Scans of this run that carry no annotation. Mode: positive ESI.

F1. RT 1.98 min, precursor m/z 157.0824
(96.0493,0.54); (124.5292,0.55); (139.1132,0.73); (157.0862,1.00)

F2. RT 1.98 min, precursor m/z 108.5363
(89.9667,0.36); (90.9461,0.40); (93.0550,0.28); (98.5105,1.00); (98.7054,0.17)

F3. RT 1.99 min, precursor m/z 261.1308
(135.0632,0.98); (194.1200,1.00); (201.9670,0.70); (204.0347,0.81)

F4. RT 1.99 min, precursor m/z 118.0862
(118.0847,1.00)

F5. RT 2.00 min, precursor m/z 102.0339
(79.0139,0.29); (88.0240,0.90); (97.0272,1.00)

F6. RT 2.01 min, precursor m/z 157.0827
(125.0066,0.24); (125.0466,0.36); (139.1096,0.24); (140.9599,0.23); (145.0536,0.07); (149.9742,0.24)
(157.0841,1.00)

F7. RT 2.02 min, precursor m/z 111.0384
(79.0157,0.73); (87.0048,0.65); (97.0298,0.66); (98.0154,0.62); (98.8833,0.40); (99.0120,1.00)
(106.0343,0.52)

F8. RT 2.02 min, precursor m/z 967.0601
(256.9708,0.53); (368.9732,0.43); (458.5223,0.53); (651.0664,0.44); (677.9952,0.37); (678.9895,0.45)
(758.1425,0.41); (866.5648,0.46); (922.0135,1.00); (922.1575,0.38)

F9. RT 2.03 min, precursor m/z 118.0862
(82.3656,0.18); (118.0870,1.00)

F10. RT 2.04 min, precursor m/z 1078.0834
(157.0835,1.00); (158.0883,0.12); (519.6651,0.25); (574.9832,0.20); (601.0809,0.12); (663.9734,0.14)
(944.0184,0.14); (1030.0311,0.12); (1032.9425,0.13); (1074.9095,0.18)

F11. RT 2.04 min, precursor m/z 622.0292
(331.9561,0.33); (336.1563,0.30); (401.0817,0.22); (413.9716,0.22); (424.1657,0.26); (487.0656,0.28)
(539.9996,0.31); (550.8823,0.29); (567.3577,0.33); (622.0244,1.00)

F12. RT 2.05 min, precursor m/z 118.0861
(118.0856,1.00); (118.2372,0.11)

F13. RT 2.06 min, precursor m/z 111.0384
(79.0157,0.20); (87.0044,0.44); (88.0210,0.35); (91.0258,0.33); (96.0066,0.34); (97.0263,0.33)
(98.9901,0.28); (99.0143,1.00); (105.0148,0.36); (111.0373,0.29)

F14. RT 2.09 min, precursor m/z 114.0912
(113.0237,0.21); (114.0913,1.00); (114.1069,0.55); (114.1891,0.14); (114.2401,0.19)

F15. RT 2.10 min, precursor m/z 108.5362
(87.0010,1.00); (96.0065,0.95); (100.0313,0.94)

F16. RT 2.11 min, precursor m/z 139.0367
(82.9965,0.42); (84.9616,1.00); (102.9784,0.59); (120.9766,0.45)

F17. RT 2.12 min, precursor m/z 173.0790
(137.0599,0.13); (151.0742,0.61); (153.9392,0.34); (156.9581,0.20); (166.0703,0.49); (173.0796,1.00)

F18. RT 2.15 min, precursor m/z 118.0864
(118.0534,0.21); (118.0857,1.00)

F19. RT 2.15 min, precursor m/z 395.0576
(209.0257,1.00); (210.0357,0.24); (211.1377,0.32); (227.0310,0.23); (261.1848,0.28); (338.1053,0.06)
(371.2103,0.12); (372.9550,0.31); (393.0677,0.21)

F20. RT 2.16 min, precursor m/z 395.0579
(125.0310,0.45); (168.0357,0.40); (209.0273,1.00); (210.0328,0.26); (211.0424,0.32); (227.0334,0.60)
(269.8399,0.35); (330.0317,0.36); (378.3222,0.30); (393.2095,0.38)

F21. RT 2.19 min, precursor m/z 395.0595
(209.0265,1.00); (210.2461,0.17); (227.0400,0.39); (335.3293,0.26); (371.9615,0.41); (372.9821,0.36)
(377.2713,0.26); (377.3177,0.41)

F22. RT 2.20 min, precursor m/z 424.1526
(133.0997,0.30); (198.1850,0.40); (204.0660,1.00); (205.0383,0.35); (206.0648,0.38); (223.0107,0.31)
(327.2065,0.58); (344.2227,0.32); (373.9771,0.28); (381.0649,0.25)

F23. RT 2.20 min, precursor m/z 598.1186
(209.0253,1.00); (210.0354,0.34); (211.0193,0.29); (227.0395,0.25); (229.0328,0.25); (281.0206,0.32)
(395.0607,0.45); (396.0676,0.52); (397.0547,0.34); (412.0807,0.39)

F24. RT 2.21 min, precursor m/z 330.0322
(131.0595,0.24); (148.8782,0.24); (149.0608,0.47); (261.0082,0.27); (279.0152,1.00); (280.0340,0.25)
(284.0414,0.24); (302.0398,0.36); (302.0831,0.25); (308.0214,0.28)

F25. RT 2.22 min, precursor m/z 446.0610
(179.9123,0.40); (189.0407,0.31); (224.0183,0.47); (224.9893,0.34); (242.9997,1.00); (261.0103,0.31)
(263.8487,0.31); (277.0954,0.33); (279.0222,0.84); (367.1540,0.32)

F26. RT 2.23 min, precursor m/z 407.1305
(101.0598,0.44); (204.0689,1.00); (205.0743,0.88); (223.0641,0.30); (327.2036,0.33); (328.2177,0.32)
(335.0454,0.41); (384.1367,0.42); (395.0922,0.45); (405.2527,0.45)

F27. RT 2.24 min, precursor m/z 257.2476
(89.0582,0.42); (149.1475,0.35); (156.1399,1.00); (170.0181,0.36); (203.0193,0.46); (225.0399,0.41)
(237.2095,0.18); (257.2439,0.66)

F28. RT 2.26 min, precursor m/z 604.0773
(211.0163,0.10); (231.0056,1.00); (232.0135,0.24); (233.0083,0.10); (235.0040,0.09); (397.0583,0.10)
(418.0406,0.12); (525.3037,0.10); (527.5707,0.13); (534.2859,0.09)

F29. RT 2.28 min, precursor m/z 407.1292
(105.0147,0.13); (144.9696,0.08); (162.9338,0.19); (185.0303,0.11); (204.0686,1.00); (205.0694,0.25)
(239.0777,0.12); (389.1242,0.14); (390.1091,0.10); (405.3284,0.11)

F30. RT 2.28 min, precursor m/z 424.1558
(101.0577,0.16); (149.0552,0.21); (204.0681,1.00); (205.0715,0.34); (206.0654,0.23); (221.1145,0.19)
(289.2309,0.10); (330.3458,0.08); (391.1031,0.21); (399.3988,0.17)

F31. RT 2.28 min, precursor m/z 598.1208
(116.9006,0.16); (202.8464,0.12); (209.0234,1.00); (211.0114,0.23); (227.0338,0.25); (228.0378,0.12)
(395.0606,0.40); (396.0561,0.25); (428.0390,0.12); (433.0520,0.19)

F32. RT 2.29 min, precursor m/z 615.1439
(204.0714,0.36); (209.0225,1.00); (211.0162,0.21); (280.0247,0.21); (297.0316,0.32); (349.0734,0.31)
(395.0610,0.41); (412.0923,0.20); (447.0438,0.36); (465.0492,0.30)

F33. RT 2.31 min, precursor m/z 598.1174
(208.8789,0.18); (209.0249,1.00); (210.0287,0.25); (211.0190,0.18); (228.0349,0.19); (229.0326,0.19)
(395.0551,0.36); (397.0543,0.13); (412.0799,0.13); (431.1371,0.16)

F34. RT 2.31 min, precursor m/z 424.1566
(182.8035,0.40); (204.0691,1.00); (205.0742,0.71); (206.1783,0.06); (221.7713,0.20); (221.8986,0.33)
(221.9726,0.14); (238.1687,0.21); (354.2379,0.24); (357.0685,0.22)

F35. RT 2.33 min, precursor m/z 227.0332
(105.0351,0.52); (105.0738,0.49); (109.1038,0.64); (141.9576,0.47); (151.0405,1.00); (160.0112,0.53)
(187.0409,0.74); (195.1739,0.54); (205.0477,0.97); (209.0205,0.47)

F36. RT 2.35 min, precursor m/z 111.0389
(87.0009,0.94); (99.0138,0.87); (109.0229,1.00)

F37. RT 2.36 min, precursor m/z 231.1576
(97.0631,0.39); (111.0435,0.29); (130.0554,0.33); (143.9638,0.28); (151.0375,0.33); (171.1007,1.00)
(189.1117,0.32); (195.1018,0.44); (205.1353,0.34); (215.0904,0.37)

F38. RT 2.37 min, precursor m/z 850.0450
(157.0850,0.35); (231.0060,0.38); (258.0074,0.29); (261.0145,0.29); (276.0175,0.31); (299.9342,0.35)
(471.9731,0.26); (644.0192,0.31); (807.9908,1.00); (809.0128,0.64)

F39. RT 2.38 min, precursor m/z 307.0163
(141.0165,0.52); (173.1298,0.49); (202.1478,0.44); (218.9855,0.50); (242.9882,0.61); (279.0182,0.72)
(281.0005,0.49); (289.0316,0.48); (304.9784,0.58); (307.0142,1.00)

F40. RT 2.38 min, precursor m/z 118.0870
(100.0252,0.19); (118.0860,1.00)

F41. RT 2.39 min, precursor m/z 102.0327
(79.0156,0.10); (79.0350,0.53); (87.8914,0.19); (88.0235,1.00); (97.0288,0.76)

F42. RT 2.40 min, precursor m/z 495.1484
(279.0191,0.40); (294.9355,0.55); (297.0273,0.46); (329.1908,0.44); (369.1525,0.50); (375.1896,0.49)
(417.0957,0.50); (436.9942,0.41); (493.5757,0.50); (495.1434,1.00)

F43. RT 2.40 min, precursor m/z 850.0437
(231.0039,0.93); (233.0031,0.45); (237.9480,0.50); (256.9643,0.46); (461.1736,0.48); (462.0390,0.62)
(476.1022,0.48); (561.9532,0.46); (808.0071,1.00); (850.0440,1.00)

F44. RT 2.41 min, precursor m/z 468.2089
(113.0341,0.52); (134.0900,0.47); (265.0123,0.50); (284.9936,0.55); (304.0834,0.50); (371.2328,1.00)
(372.2260,0.48); (373.0549,0.45); (388.2572,0.50); (465.0503,0.45)

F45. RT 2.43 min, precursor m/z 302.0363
(107.0701,0.43); (224.9922,0.40); (240.0040,0.47); (243.0069,0.85); (261.0153,1.00); (262.0172,0.43)
(262.1528,0.63); (279.0212,0.54); (297.0326,0.87); (298.9745,0.52)

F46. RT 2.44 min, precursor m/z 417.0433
(167.0477,0.30); (201.0781,0.28); (231.0084,1.00); (231.0591,0.65); (232.7878,0.13); (249.0216,0.52)
(356.3367,0.20); (358.0650,0.29); (359.0965,0.21); (377.1092,0.47)

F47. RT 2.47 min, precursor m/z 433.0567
(143.1064,0.32); (231.0065,1.00); (247.0398,0.41); (249.0091,0.31); (323.1556,0.30); (328.3150,0.35)
(395.9898,0.32); (415.0319,0.32); (431.3526,0.34); (433.0599,0.41)

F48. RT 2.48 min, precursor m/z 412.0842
(208.8303,0.32); (209.0264,0.67); (227.0337,1.00); (285.1749,0.39); (298.9677,0.36); (361.1903,0.48)
(388.9677,0.43); (391.2648,0.32); (402.4922,0.54); (410.3915,0.55)

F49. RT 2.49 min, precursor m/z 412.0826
(209.0233,1.00); (227.0424,0.32); (279.0213,0.27); (297.1691,0.37); (341.1645,0.28); (362.6917,0.39)
(369.0838,0.26); (393.1820,0.35); (401.1133,0.29); (401.8343,0.29)

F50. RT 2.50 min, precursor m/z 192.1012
(114.0297,0.33); (117.1050,0.38); (119.0882,0.19); (123.9641,0.25); (137.0551,0.31); (139.1812,0.21)
(169.9559,0.25); (170.9656,0.29); (172.9756,0.26); (192.1023,1.00)

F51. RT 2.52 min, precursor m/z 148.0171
(111.0561,0.49); (130.0049,1.00); (148.0192,0.94)

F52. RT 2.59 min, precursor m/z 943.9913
(197.1089,0.28); (282.0478,0.20); (506.7621,0.20); (507.5635,0.29); (633.8635,0.29); (694.6863,0.33)
(761.0019,0.18); (768.7927,0.22); (829.6872,0.21); (943.9860,1.00)

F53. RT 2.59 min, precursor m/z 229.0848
(108.0432,0.37); (111.0414,0.37); (122.0261,0.58); (123.0803,0.50); (129.0530,0.58); (151.0395,1.00)
(171.1033,0.75); (184.9899,0.39); (189.1007,0.41); (211.0943,0.37)

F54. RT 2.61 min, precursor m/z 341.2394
(153.0525,0.15); (176.1695,0.12); (182.1146,1.00); (183.1169,0.25); (217.1039,0.14); (223.1443,0.12)
(230.9956,0.12); (250.9358,0.15); (339.1150,0.16); (341.2343,0.14)

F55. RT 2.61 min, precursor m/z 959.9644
(473.9663,0.41); (480.5415,0.45); (484.8304,0.36); (484.8917,0.36); (564.8224,0.34); (673.5095,0.39)
(703.7968,0.34); (938.5594,0.41); (958.0032,0.43); (959.9630,1.00)

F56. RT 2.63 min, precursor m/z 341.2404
(140.0620,0.10); (182.1148,1.00); (182.1362,0.11); (183.1209,0.29); (183.1639,0.16); (191.1429,0.11)
(222.9899,0.10); (289.0993,0.09); (299.0398,0.12); (300.9232,0.10)

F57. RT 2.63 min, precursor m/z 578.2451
(179.1185,0.09); (233.0699,0.15); (300.1822,0.11); (321.1218,0.10); (341.2489,0.11); (365.1415,0.12)
(481.2629,1.00); (482.2634,0.28); (483.3301,0.09); (541.5110,0.11)

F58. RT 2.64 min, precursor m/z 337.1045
(86.9991,0.38); (181.0634,0.44); (182.1135,0.35); (188.0579,0.32); (297.1006,0.36); (301.8930,0.36)
(319.2905,0.48); (335.1364,0.30); (335.2783,0.40); (337.1093,1.00)

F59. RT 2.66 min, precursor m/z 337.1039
(169.1947,0.41); (192.1280,0.36); (255.9168,0.31); (256.8972,0.29); (300.9609,0.28); (307.1624,0.46)
(307.2286,0.28); (319.2896,0.60); (334.2269,0.28); (337.1044,1.00)

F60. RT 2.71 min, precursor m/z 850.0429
(179.9282,0.25); (249.8976,0.23); (563.9779,0.21); (635.6517,0.25); (656.9889,0.19); (671.2102,0.24)
(807.9975,1.00); (808.9976,0.20); (810.0025,0.29); (850.0545,0.24)

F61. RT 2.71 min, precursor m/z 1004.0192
(365.1719,0.37); (439.3454,0.47); (596.8428,0.37); (683.1915,0.53); (826.8553,0.33); (872.6552,0.35)
(872.8843,0.41); (943.9827,1.00); (944.9881,0.31); (945.0284,0.31)

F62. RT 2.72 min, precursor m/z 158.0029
(106.9887,0.68); (113.9618,0.16); (125.0067,0.84); (134.0279,1.00); (158.0009,0.45)

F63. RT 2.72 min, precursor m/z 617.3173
(89.0619,0.25); (128.0546,0.20); (133.0864,0.32); (229.0720,0.21); (277.0921,0.23); (503.3023,0.46)
(520.3355,1.00); (520.4016,0.30); (521.3366,0.25); (521.7837,0.20)

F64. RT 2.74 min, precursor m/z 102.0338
(79.0199,0.25); (88.0243,1.00); (88.0891,0.07); (89.0264,0.23); (89.0902,0.05); (90.9007,0.04)
(94.1282,0.14); (97.0272,0.45)

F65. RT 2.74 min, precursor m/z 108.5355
(87.0010,0.15); (98.0134,0.16); (98.5141,1.00); (98.8853,0.05)

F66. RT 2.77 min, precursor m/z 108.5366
(87.0040,0.40); (89.5113,0.08); (90.7453,0.07); (90.9518,0.20); (97.5220,0.12); (98.5115,1.00)
(98.6600,0.10)

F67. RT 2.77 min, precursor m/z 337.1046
(101.0578,0.30); (132.9896,0.38); (181.1597,0.38); (275.0276,0.39); (315.1906,0.37); (316.1750,0.32)
(319.2863,0.41); (335.1983,0.42); (335.2493,0.34); (337.1060,1.00)

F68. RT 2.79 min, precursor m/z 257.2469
(76.0712,0.74); (80.9554,0.66); (155.1328,0.61); (197.0169,0.63); (197.0755,0.62); (204.0744,1.00)
(217.0072,0.43); (229.0328,0.86); (241.0368,0.97); (257.2448,0.51)

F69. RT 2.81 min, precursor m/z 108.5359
(86.0043,0.46); (87.2885,0.19); (87.3610,0.24); (89.9629,0.49); (98.5133,1.00); (98.7232,0.11)
(100.2619,0.31)

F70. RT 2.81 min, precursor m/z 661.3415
(89.0582,0.30); (89.0751,0.31); (133.0849,0.49); (134.1222,0.31); (153.1219,0.88); (201.1541,0.30)
(202.1506,0.33); (339.0709,0.33); (564.3549,1.00); (565.3612,0.60)

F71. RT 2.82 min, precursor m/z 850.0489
(402.8670,0.45); (451.9658,0.41); (453.6820,0.55); (523.9470,0.40); (563.9861,0.40); (627.3439,0.41)
(658.6000,0.43); (685.1049,0.40); (807.9991,1.00); (808.9940,0.40)

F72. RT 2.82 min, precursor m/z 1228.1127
(220.0690,0.34); (221.0732,0.37); (239.0778,0.68); (307.1131,0.53); (308.1159,0.42); (308.1458,0.36)
(872.9252,0.35); (888.0914,0.38); (922.0159,1.00); (923.0027,0.36)

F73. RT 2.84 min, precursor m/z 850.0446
(453.9277,0.40); (578.6545,0.48); (652.4059,0.54); (653.4269,0.46); (657.3608,0.78); (658.3578,0.63)
(681.4260,0.39); (746.2183,0.37); (808.0045,1.00); (808.9966,0.54)

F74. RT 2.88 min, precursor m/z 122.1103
(79.0165,0.18); (82.0216,0.11); (88.0214,0.20); (91.0314,0.16); (97.0300,0.21); (100.0311,0.33)
(102.0313,0.19); (109.0125,0.10); (111.0386,0.19); (122.1105,1.00)

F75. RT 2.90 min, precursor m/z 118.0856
(80.7623,0.52); (118.0858,1.00)

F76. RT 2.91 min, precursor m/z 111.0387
(87.0041,0.58); (87.0955,0.07); (88.0245,0.22); (88.0742,0.05); (88.9513,0.17); (91.1092,0.07)
(97.0298,0.59); (99.0118,1.00); (100.0342,0.31)

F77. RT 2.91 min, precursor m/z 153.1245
(100.1088,0.27); (106.9961,0.36); (132.1039,0.20); (134.9877,0.09); (153.1253,1.00)

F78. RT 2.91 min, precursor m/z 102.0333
(79.0200,0.30); (88.0214,1.00); (90.0233,0.27); (95.8974,0.17); (97.0298,0.33)

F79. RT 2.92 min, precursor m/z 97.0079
(97.0103,0.44); (97.4318,1.00); (97.4709,0.32)

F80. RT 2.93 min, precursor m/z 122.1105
(82.0232,0.06); (88.0218,0.17); (91.0287,0.07); (98.9921,0.05); (100.0326,0.12); (102.0377,0.07)
(104.0271,0.06); (111.0383,0.07); (116.1068,0.06); (122.1105,1.00)

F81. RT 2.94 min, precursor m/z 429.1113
(122.1082,1.00); (152.0703,0.40); (198.0927,0.38); (212.0227,0.35); (218.0453,0.38); (308.2578,0.39)
(325.1995,0.47); (370.0432,0.35); (392.7409,0.39)

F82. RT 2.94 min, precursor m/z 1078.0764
(157.0826,1.00); (158.0884,0.15); (371.0344,0.18); (664.5012,0.22); (886.5288,0.16); (908.7146,0.18)
(935.4562,0.15); (991.1603,0.11); (1026.9836,0.10); (1062.1663,0.19)

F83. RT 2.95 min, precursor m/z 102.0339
(79.0192,0.30); (83.0798,0.08); (84.9603,0.31); (88.0237,1.00); (91.0220,0.29); (97.0280,0.67)

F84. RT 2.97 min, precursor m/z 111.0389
(79.0192,0.35); (87.0037,0.35); (88.0257,0.37); (97.0318,0.61); (97.0455,0.10); (99.0142,1.00)

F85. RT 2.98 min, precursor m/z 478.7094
(89.0601,0.25); (254.0219,0.25); (314.2303,0.28); (370.7294,0.27); (373.2201,0.30); (379.2457,0.54)
(381.7303,0.62); (382.2255,0.37); (384.2057,1.00); (384.7047,0.64)

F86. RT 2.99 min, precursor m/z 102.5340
(79.0162,0.88); (88.0239,0.50); (97.0291,1.00); (100.0292,0.44)

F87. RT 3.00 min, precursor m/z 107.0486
(106.0686,0.10); (107.0490,1.00)

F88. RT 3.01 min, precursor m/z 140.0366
(88.9663,0.43); (104.8539,0.54); (105.0331,0.44); (106.0359,0.31); (116.9609,0.35); (120.9788,0.39)
(121.0619,0.33); (123.0429,0.79); (123.1180,1.00); (140.0339,0.55)

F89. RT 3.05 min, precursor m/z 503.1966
(395.2250,0.32); (403.2300,0.22); (403.7337,0.58); (404.2394,0.31); (406.2171,1.00); (406.7242,0.28)
(432.0957,0.22); (457.1761,0.31); (457.2116,0.25); (483.2249,0.22)

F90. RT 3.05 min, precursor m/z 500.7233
(166.0905,0.66); (188.1123,0.51); (208.1039,0.54); (243.0067,0.53); (401.2571,1.00); (404.2448,0.70)
(404.7404,0.55); (405.2362,0.60); (406.7149,0.58); (444.2926,0.52)

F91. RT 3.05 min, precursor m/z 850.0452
(165.9548,0.35); (247.9277,0.27); (268.0174,0.27); (317.9446,0.34); (359.9480,0.34); (481.9584,0.43)
(613.2921,0.35); (808.0047,0.92); (809.0195,0.47); (850.0545,1.00)

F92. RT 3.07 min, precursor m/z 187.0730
(97.9897,0.35); (99.0592,0.28); (127.0889,0.21); (155.9732,0.34); (163.1167,0.28); (164.1185,0.34)
(171.1059,0.22); (187.0748,1.00)

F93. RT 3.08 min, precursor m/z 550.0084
(121.0289,0.45); (133.9610,0.48); (165.0060,0.50); (313.1984,0.47); (426.2765,0.46); (472.2579,0.54)
(482.9890,0.44); (502.2032,0.50); (510.4922,0.45); (526.9908,1.00)

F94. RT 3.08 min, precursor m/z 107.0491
(96.5135,0.55); (101.0657,0.40); (107.0477,1.00)

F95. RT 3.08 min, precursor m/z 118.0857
(96.0102,0.18); (118.0853,1.00)

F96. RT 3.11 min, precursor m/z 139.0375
(79.0227,0.79); (84.9603,0.52); (94.0722,0.61); (102.9666,0.57); (116.9630,0.65); (120.9503,0.55)
(120.9758,0.39); (121.0246,1.00); (128.0252,0.75); (139.0371,0.97)

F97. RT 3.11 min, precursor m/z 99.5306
(79.0184,1.00); (88.0237,0.57); (96.0103,0.52)

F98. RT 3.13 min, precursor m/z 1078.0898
(157.0833,1.00); (159.0840,0.27); (576.4138,0.19); (669.8306,0.17); (726.8928,0.17); (771.0765,0.21)
(921.9879,0.18); (943.9863,0.23); (986.3400,0.21); (1018.0071,0.19)

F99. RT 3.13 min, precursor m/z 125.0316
(107.9399,0.73); (113.9872,0.12); (125.0315,1.00)

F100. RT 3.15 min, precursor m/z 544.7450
(197.0866,0.28); (274.1810,0.33); (375.0197,0.33); (445.2870,0.47); (445.7911,0.39); (447.7627,0.83)
(450.2391,1.00); (451.2465,0.42); (478.7173,0.29); (498.2019,0.45)

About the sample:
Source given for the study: Homo sapiens
Acquired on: maXis
Material: personal beauty product
Method: UPLC-Q-TOF maXis positive mode
Study: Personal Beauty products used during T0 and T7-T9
